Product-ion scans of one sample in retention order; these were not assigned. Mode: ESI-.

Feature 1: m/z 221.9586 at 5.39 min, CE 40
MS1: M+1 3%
top, >60% at m/z 59.014.
high, 25-60% at m/z 177.968.
mid, 5-25% at m/z 121.126,189.982.

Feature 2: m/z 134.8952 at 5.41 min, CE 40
top, >60% at m/z 134.895.
low, <5% at m/z 99.926.

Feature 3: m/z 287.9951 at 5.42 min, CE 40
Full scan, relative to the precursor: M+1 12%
top, >60% at m/z 59.014.
mid, 5-25% at m/z 56.705,75.612,101.142,170.364,227.974.

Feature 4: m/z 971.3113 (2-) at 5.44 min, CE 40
top, >60% at m/z 971.315.
mid, 5-25% at m/z 221.069,233.593,304.003,368.261,383.119,890.287.

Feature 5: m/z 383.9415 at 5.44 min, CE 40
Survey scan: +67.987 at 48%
top, >60% at m/z 59.014.
high, 25-60% at m/z 59.976,75.405,89.470,93.682,93.981,145.564,150.598,199.701.
mid, 5-25% at m/z 71.755.

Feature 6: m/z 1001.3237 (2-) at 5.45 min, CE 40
top, >60% at m/z 971.307,971.807.
high, 25-60% at m/z 214.357,239.686,292.548,360.859,474.802,753.639,820.353,1073.267.

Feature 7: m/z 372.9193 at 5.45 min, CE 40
top, >60% at m/z 59.014.
high, 25-60% at m/z 236.972.
mid, 5-25% at m/z 73.096,80.967,98.969,193.965.

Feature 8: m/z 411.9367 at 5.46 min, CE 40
top, >60% at m/z 59.014.
high, 25-60% at m/z 235.974.
mid, 5-25% at m/z 58.928,234.976,302.285.

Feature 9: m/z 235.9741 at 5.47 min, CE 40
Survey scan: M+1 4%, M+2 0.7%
top, >60% at m/z 59.014.
mid, 5-25% at m/z 191.985,235.974.
low, <5% at m/z 208.951.

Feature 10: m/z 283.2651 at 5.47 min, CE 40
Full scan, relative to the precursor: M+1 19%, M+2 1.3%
top, >60% at m/z 283.265.
low, <5% at m/z 283.172,283.339.

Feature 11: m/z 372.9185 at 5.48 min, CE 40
top, >60% at m/z 59.014.
mid, 5-25% at m/z 60.017,115.921,117.950,315.924.

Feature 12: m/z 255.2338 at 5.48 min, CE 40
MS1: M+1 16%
top, >60% at m/z 255.234.
low, <5% at m/z 255.149,255.299.

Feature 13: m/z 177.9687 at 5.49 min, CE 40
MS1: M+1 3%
top, >60% at m/z 59.014.
low, <5% at m/z 90.924,151.953.

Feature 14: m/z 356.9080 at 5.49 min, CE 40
top, >60% at m/z 59.014,135.958.
high, 25-60% at m/z 80.911,110.996,120.844.

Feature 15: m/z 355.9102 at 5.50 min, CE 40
top, >60% at m/z 59.014.
high, 25-60% at m/z 79.954,177.966,195.105.

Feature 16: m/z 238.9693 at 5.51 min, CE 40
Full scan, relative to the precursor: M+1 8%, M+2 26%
top, >60% at m/z 59.014.
high, 25-60% at m/z 116.929,194.906.
mid, 5-25% at m/z 142.925,176.896,211.946,220.903.
low, <5% at m/z 61.018,152.932,238.970.

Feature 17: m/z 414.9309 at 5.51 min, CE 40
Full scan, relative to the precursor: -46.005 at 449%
top, >60% at m/z 73.080,140.097,149.141,327.282.

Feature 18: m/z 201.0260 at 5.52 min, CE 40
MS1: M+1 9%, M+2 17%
top, >60% at m/z 59.014,99.926.
mid, 5-25% at m/z 100.926,158.894,201.026.
low, <5% at m/z 157.036,159.016,159.894.

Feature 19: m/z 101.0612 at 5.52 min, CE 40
top, >60% at m/z 101.061.
low, <5% at m/z 56.991.

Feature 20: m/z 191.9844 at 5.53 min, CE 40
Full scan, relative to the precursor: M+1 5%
top, >60% at m/z 59.014.
mid, 5-25% at m/z 107.926.
low, <5% at m/z 149.937.

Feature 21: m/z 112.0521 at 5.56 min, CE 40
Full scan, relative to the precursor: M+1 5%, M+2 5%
top, >60% at m/z 112.052.
low, <5% at m/z 50.900,52.049,61.429,96.598,96.802.

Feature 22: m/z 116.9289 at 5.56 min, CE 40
top, >60% at m/z 116.929.
high, 25-60% at m/z 99.926.
low, <5% at m/z 100.926.

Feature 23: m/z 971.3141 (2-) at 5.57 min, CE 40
top, >60% at m/z 971.313.
high, 25-60% at m/z 483.764.
mid, 5-25% at m/z 153.036,159.407,160.011,175.389,270.338,588.915,602.785,909.507.

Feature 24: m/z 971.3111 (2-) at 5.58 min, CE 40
top, >60% at m/z 971.315.
mid, 5-25% at m/z 145.227,197.616,200.387,218.760,1138.313.

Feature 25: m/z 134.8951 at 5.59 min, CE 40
top, >60% at m/z 134.895.
low, <5% at m/z 99.926,100.867,103.025,129.910.

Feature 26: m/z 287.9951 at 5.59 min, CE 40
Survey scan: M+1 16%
top, >60% at m/z 59.014.
mid, 5-25% at m/z 60.153,62.147,64.695,93.599,176.640.

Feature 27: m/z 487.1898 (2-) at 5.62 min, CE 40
top, >60% at m/z 102.122,171.269,174.955,297.964,302.275,302.309,328.913,334.093,626.358,849.053.

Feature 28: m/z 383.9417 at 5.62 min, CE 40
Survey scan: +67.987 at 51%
top, >60% at m/z 59.014.
high, 25-60% at m/z 172.937,203.924,239.089.

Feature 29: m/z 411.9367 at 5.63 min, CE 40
top, >60% at m/z 59.014,235.974.
high, 25-60% at m/z 234.976.
mid, 5-25% at m/z 59.935,75.924,99.926,104.100,191.983,258.141,302.306.

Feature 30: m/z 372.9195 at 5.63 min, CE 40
top, >60% at m/z 59.014.
mid, 5-25% at m/z 115.922,180.213,200.919,236.973.

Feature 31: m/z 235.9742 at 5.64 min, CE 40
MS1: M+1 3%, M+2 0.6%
top, >60% at m/z 59.014.
mid, 5-25% at m/z 191.985.
low, <5% at m/z 208.951,235.974.

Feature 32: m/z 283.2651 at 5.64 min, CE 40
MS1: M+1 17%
top, >60% at m/z 283.265.
low, <5% at m/z 70.815.

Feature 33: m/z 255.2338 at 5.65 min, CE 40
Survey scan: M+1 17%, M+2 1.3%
top, >60% at m/z 255.234.
low, <5% at m/z 63.808.

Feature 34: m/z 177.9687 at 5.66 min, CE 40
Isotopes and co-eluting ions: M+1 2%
top, >60% at m/z 59.014.
low, <5% at m/z 90.924,91.932,151.953.

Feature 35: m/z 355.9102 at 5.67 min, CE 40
top, >60% at m/z 59.014,177.968,302.296.
high, 25-60% at m/z 104.851,210.022,234.185.

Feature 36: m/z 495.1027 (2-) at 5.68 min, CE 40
top, >60% at m/z 78.959.
high, 25-60% at m/z 69.363,128.036,373.798,390.638,400.125,436.937,699.122,718.112.
mid, 5-25% at m/z 90.590.

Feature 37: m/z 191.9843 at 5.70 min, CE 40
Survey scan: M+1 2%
top, >60% at m/z 59.014.
mid, 5-25% at m/z 107.927.
low, <5% at m/z 90.924.

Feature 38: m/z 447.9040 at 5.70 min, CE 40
top, >60% at m/z 52.875,66.437,80.970,85.737,99.993,108.034,147.611,148.717,240.644.

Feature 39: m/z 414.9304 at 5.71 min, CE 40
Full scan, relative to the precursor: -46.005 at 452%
top, >60% at m/z 55.061,59.014,69.247,72.678,99.643.

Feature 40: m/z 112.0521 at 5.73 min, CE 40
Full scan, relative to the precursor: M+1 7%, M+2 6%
top, >60% at m/z 112.052.
low, <5% at m/z 57.893,70.131,75.069,97.797.

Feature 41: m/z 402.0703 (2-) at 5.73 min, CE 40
top, >60% at m/z 74.007,78.959.
high, 25-60% at m/z 64.953,108.257,156.538,157.055,295.284,358.554,465.457,496.182.

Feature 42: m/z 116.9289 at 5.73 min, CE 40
top, >60% at m/z 116.929.
high, 25-60% at m/z 99.926.
low, <5% at m/z 100.926.

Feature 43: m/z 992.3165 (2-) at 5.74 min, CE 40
top, >60% at m/z 302.305,962.299,962.801.
high, 25-60% at m/z 353.379,516.662,842.913,971.829,1223.901,1324.862,1534.093.

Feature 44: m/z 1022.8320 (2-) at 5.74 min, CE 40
top, >60% at m/z 232.496,243.580,310.126,504.157,1344.862,2020.288.

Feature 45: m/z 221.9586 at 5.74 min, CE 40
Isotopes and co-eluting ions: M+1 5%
top, >60% at m/z 59.014,177.968.
mid, 5-25% at m/z 52.465,71.826,79.224,94.446,101.928,102.291,111.765.

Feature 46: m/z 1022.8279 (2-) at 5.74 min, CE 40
top, >60% at m/z 172.958,252.941,624.529,649.539,709.420,809.692,913.079,962.322,1056.664.

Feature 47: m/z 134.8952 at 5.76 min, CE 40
top, >60% at m/z 134.895.
mid, 5-25% at m/z 99.926.
low, <5% at m/z 77.941,92.026.

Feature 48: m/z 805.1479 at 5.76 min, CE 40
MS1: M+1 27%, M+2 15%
top, >60% at m/z 78.959.
high, 25-60% at m/z 174.160,415.053,468.906.

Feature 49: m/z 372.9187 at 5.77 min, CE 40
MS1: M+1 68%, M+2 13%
top, >60% at m/z 59.014.
mid, 5-25% at m/z 102.971,149.145,174.935,209.204,236.971,260.144.

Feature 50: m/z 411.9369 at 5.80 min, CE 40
top, >60% at m/z 59.014,235.973.
high, 25-60% at m/z 234.977.
mid, 5-25% at m/z 129.912,145.812,302.301,310.666.

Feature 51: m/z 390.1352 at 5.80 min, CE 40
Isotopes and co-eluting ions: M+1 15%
top, >60% at m/z 56.033,73.861,133.070,306.077.
high, 25-60% at m/z 57.735,62.506,134.667.

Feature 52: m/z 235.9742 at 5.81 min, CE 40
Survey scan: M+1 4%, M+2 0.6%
top, >60% at m/z 59.014.
mid, 5-25% at m/z 191.985.
low, <5% at m/z 208.951,235.974.

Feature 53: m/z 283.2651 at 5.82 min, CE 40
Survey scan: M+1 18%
top, >60% at m/z 283.265.
low, <5% at m/z 283.174,283.186,283.339.

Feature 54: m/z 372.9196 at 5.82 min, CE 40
top, >60% at m/z 59.014.
mid, 5-25% at m/z 51.079,55.637,55.728,73.563,87.856,132.705,236.974.

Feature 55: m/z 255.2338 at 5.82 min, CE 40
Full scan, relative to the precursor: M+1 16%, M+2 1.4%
top, >60% at m/z 255.234.
low, <5% at m/z 255.152,255.299.

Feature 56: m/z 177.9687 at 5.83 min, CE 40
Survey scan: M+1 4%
top, >60% at m/z 59.014.
low, <5% at m/z 90.924,91.932,151.953.

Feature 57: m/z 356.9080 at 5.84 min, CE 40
top, >60% at m/z 59.014,80.004,302.305.
high, 25-60% at m/z 305.315.

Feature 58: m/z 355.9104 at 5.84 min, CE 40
top, >60% at m/z 59.014,177.969.
high, 25-60% at m/z 60.899,63.042,142.073.

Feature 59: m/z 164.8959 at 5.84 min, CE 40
top, >60% at m/z 164.896.
mid, 5-25% at m/z 121.871,137.062,147.893.

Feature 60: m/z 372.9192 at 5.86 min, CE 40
top, >60% at m/z 59.014.
mid, 5-25% at m/z 73.020,108.070,193.963,236.971.

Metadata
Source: Mus musculus
Acquired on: Thermo Q Exactive HF hybrid Orbitrap
Sample: material: anterior cingulate cortex; genotype: Shank3b knockout; treatment: KO; sample source: Anterior Cingulate Cortex; chromatography: Reversed phase; Thermo Hypersil GOLD aQ (100 x 2.1mm,1.9um)
Dataset: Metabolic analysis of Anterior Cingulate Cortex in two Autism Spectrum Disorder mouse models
